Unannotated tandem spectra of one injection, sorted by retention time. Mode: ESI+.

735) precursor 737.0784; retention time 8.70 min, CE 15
{737.0793, 100}
{129.1028, 50}
{694.9111, 26}
{733.5934, 24}
{726.5044, 20}
{720.7060, 19}
{198.1232, 17}
{542.7772, 17}
{562.3315, 17}
{732.0507, 17}
{694.8957, 16}
{364.6922, 16}
{564.8467, 16}
{698.9596, 15}
{649.5647, 15}
{735.3734, 15}
{553.3209, 14}
{596.3373, 14}
{646.5601, 14}
{138.0570, 13}
{715.6984, 13}
{700.0853, 13}

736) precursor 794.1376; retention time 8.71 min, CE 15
{759.3682, 100}
{765.2538, 92}
{129.1021, 90}
{757.0295, 89}
{743.8794, 81}
{788.1511, 79}
{788.9998, 72}
{792.0759, 67}
{609.2958, 66}
{750.3111, 65}
{764.5485, 64}
{759.3453, 61}
{789.0528, 61}
{730.9808, 60}
{788.6112, 60}
{776.5667, 59}
{728.2678, 58}
{778.3742, 58}
{731.3060, 56}
{541.2734, 54}
{774.8676, 54}
{723.2479, 53}

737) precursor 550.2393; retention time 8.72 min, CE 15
{129.1003, 100}
{313.1603, 73}
{539.2761, 64}
{271.1101, 59}
{246.0848, 58}
{495.7724, 58}
{245.1268, 57}
{359.3488, 56}
{102.0548, 54}
{337.0225, 54}
{185.1038, 52}
{151.0883, 52}
{489.2632, 52}
{110.0716, 50}
{226.1566, 50}
{240.0964, 49}
{474.4992, 49}
{482.2836, 49}
{544.0371, 49}
{541.3088, 48}
{112.0790, 47}
{225.1054, 47}

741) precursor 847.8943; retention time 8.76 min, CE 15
{847.8983, 100}
{129.1034, 11}
{843.4125, 10}
{433.2675, 7}
{775.3525, 7}
{811.5024, 7}
{839.3916, 6}
{226.1186, 6}
{409.2038, 6}
{771.3862, 6}
{828.3794, 6}
{747.3544, 5}
{838.8922, 5}
{110.0707, 5}
{469.8805, 5}
{726.3713, 5}
{836.8184, 5}
{209.0931, 4}
{800.6424, 4}
{659.2946, 4}
{831.7792, 4}
{843.5833, 4}

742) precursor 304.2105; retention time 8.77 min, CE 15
{125.0981, 100}
{304.2135, 91}
{179.0875, 84}
{224.0736, 83}
{144.1040, 80}
{111.0688, 79}
{236.1090, 74}
{195.0440, 68}
{270.7995, 53}
{218.8915, 50}
{290.1980, 50}
{148.9894, 48}
{183.0956, 48}
{205.8753, 47}
{212.0955, 47}
{231.0439, 47}
{265.0270, 46}
{170.0706, 45}
{120.0823, 44}
{199.0716, 44}
{130.0478, 43}
{125.1022, 42}

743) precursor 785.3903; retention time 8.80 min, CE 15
{439.1041, 100}
{680.7133, 87}
{783.5811, 76}
{348.0698, 69}
{129.1043, 63}
{749.6788, 61}
{775.6505, 57}
{527.8563, 55}
{141.1033, 51}
{776.6027, 51}
{781.5633, 50}
{136.0640, 49}
{709.5415, 49}
{773.3476, 48}
{689.6176, 46}
{440.1094, 43}
{264.1450, 43}
{671.2748, 43}
{524.4804, 42}
{781.3576, 42}
{776.3631, 40}
{782.3755, 39}

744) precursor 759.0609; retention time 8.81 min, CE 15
{383.2331, 100}
{256.1638, 78}
{759.0654, 60}
{284.1538, 57}
{657.5723, 51}
{284.1633, 45}
{626.8186, 40}
{185.0926, 39}
{129.1005, 37}
{744.7211, 37}
{752.7078, 37}
{684.7707, 36}
{752.8818, 36}
{706.6108, 34}
{384.2256, 34}
{645.2808, 34}
{745.9296, 33}
{667.5772, 32}
{305.1620, 31}
{377.7031, 31}
{557.5797, 30}
{755.3812, 29}

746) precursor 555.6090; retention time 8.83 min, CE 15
{226.1179, 100}
{120.0795, 94}
{120.0837, 86}
{129.1027, 83}
{384.2341, 57}
{232.1582, 53}
{553.0023, 50}
{169.1102, 45}
{455.2760, 44}
{459.2522, 44}
{426.2195, 43}
{535.2619, 42}
{540.0234, 41}
{290.1203, 41}
{203.7802, 38}
{216.0975, 37}
{406.8822, 36}
{472.2505, 36}
{287.1151, 36}
{288.1490, 34}
{536.2581, 34}
{406.1555, 34}

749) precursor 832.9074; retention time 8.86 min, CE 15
{746.2128, 100}
{761.3492, 81}
{817.7426, 73}
{819.2661, 73}
{724.3809, 72}
{792.3730, 64}
{515.2214, 63}
{772.5690, 62}
{787.3541, 61}
{641.2681, 59}
{767.0464, 57}
{136.0785, 57}
{764.7059, 57}
{767.3671, 56}
{823.0708, 56}
{226.1165, 55}
{628.5551, 55}
{593.9664, 53}
{110.0706, 52}
{278.1133, 52}
{830.4172, 51}
{719.3602, 50}

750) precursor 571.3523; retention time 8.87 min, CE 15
{110.0722, 100}
{129.1010, 88}
{198.1302, 79}
{212.1037, 76}
{571.3506, 71}
{195.1121, 62}
{568.6485, 60}
{558.0387, 59}
{557.0292, 53}
{323.1686, 52}
{155.0825, 52}
{176.0698, 50}
{530.9176, 49}
{322.7069, 46}
{502.1923, 45}
{333.0731, 44}
{474.2633, 44}
{392.0746, 43}
{266.1454, 43}
{557.2806, 42}
{222.1284, 41}
{545.9535, 41}

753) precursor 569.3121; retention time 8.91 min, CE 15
{569.3124, 100}

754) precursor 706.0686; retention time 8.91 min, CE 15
{702.9931, 100}
{325.8280, 57}
{110.0703, 53}
{686.1343, 50}
{474.1819, 46}
{698.6072, 41}
{170.0951, 41}
{603.8114, 41}
{640.9286, 40}
{144.0658, 40}
{136.0765, 38}
{552.6768, 36}
{675.7233, 35}
{436.2253, 34}
{634.8365, 34}
{129.1034, 34}
{359.1210, 33}
{475.7393, 33}
{628.4980, 33}
{161.0973, 32}
{379.1235, 32}
{466.8488, 32}

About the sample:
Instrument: Waters SYNAPT G2-S
